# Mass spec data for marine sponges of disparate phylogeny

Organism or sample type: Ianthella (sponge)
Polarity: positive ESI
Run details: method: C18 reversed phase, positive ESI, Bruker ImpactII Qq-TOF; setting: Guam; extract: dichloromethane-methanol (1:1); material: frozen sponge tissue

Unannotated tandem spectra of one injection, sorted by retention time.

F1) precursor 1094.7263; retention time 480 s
# Mass	rel. int. (%)
1094.724	13
1018.776	11
482.938	16
480.937	18
475.815	19
473.817	36
471.819	18
454.944	27
452.945	19
439.931	71
437.932	69
435.919	14
427.915	26
426.919	12
425.916	100
423.918	71
396.926	28
394.928	25
382.910	14
380.913	11
359.014	15
343.990	12

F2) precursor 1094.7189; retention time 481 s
# Mass	rel. int. (%)
1018.774	13
517.842	22
482.938	22
480.937	20
475.813	21
473.816	38
471.818	17
454.944	27
452.945	25
441.931	12
439.931	71
437.933	74
435.918	13
427.914	28
426.920	14
425.917	100
423.918	74
396.927	29
394.929	26
382.912	14
359.013	19
343.992	14

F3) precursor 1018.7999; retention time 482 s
# Mass	rel. int. (%)
482.938	30
480.938	17
475.815	17
473.817	17
454.943	30
441.929	33
440.935	20
439.931	100
437.932	53
427.914	33
425.916	74
423.918	38
397.904	16
396.926	42
395.906	41
394.927	22
393.908	25
362.021	22
360.022	33
359.014	18
200.974	21
198.976	46

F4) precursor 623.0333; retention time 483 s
# Mass	rel. int. (%)
623.032	100
558.015	27
540.007	75
477.988	33
475.994	24
455.988	26
413.978	26
393.970	28

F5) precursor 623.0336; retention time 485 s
# Mass	rel. int. (%)
623.032	100
558.019	31
540.007	85
477.990	45
475.992	28
455.987	31
393.972	31
331.953	28

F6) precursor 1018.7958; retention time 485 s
# Mass	rel. int. (%)
482.937	26
473.815	19
454.943	26
452.944	16
441.930	30
440.934	17
439.931	100
437.932	55
427.914	36
425.916	69
423.918	34
398.924	16
397.904	17
396.925	38
395.906	43
394.927	23
393.908	24
362.020	23
360.022	34
359.013	18
200.974	18
198.975	41

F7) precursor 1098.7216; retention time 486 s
# Mass	rel. int. (%)
1098.718	18
519.841	57
517.842	76
515.844	18
482.935	28
475.814	59
473.816	60
456.943	17
454.942	41
441.930	37
440.933	18
439.931	100
438.928	19
437.930	60
427.915	43
426.919	17
425.915	96
423.915	49
396.926	39
394.928	20
359.012	18
255.960	16

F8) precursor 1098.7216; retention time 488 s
# Mass	rel. int. (%)
1098.718	20
1096.718	19
519.840	60
517.841	60
482.936	26
475.814	60
473.816	61
456.941	20
454.942	45
452.944	19
441.929	31
440.931	17
439.930	86
438.925	17
437.929	48
427.914	39
426.918	17
425.915	100
423.916	43
396.925	34
257.958	20
255.960	21

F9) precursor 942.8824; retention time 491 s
# Mass	rel. int. (%)
683.898	19
682.905	5
681.900	14
397.904	7
396.909	6
395.906	22
393.906	10
362.021	6
360.023	6
243.980	9
241.983	7
201.977	8
200.973	96
199.979	9
198.975	100
120.057	26

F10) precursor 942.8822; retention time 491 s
# Mass	rel. int. (%)
942.885	6
683.898	18
681.901	19
679.906	6
397.905	9
395.906	23
393.907	10
362.022	6
360.023	5
243.980	8
241.981	8
201.977	8
200.973	98
199.979	11
198.975	100
120.057	25

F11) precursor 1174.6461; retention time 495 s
# Mass	rel. int. (%)
1160.641	4
1098.686	5
1096.690	6
560.848	5
521.839	6
520.843	5
519.841	54
518.845	12
517.843	100
516.846	8
515.845	38
476.834	9
475.817	12
474.835	14
473.816	20
472.835	6
471.819	12
438.922	12
436.926	8
423.901	17
421.903	13
212.955	6

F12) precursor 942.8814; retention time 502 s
# Mass	rel. int. (%)
942.885	8
940.886	6
685.897	6
684.905	7
683.899	25
682.904	6
681.901	22
397.905	13
395.906	31
393.908	17
368.895	6
243.980	8
241.982	7
201.977	8
200.974	84
199.979	7
198.975	100
120.057	28
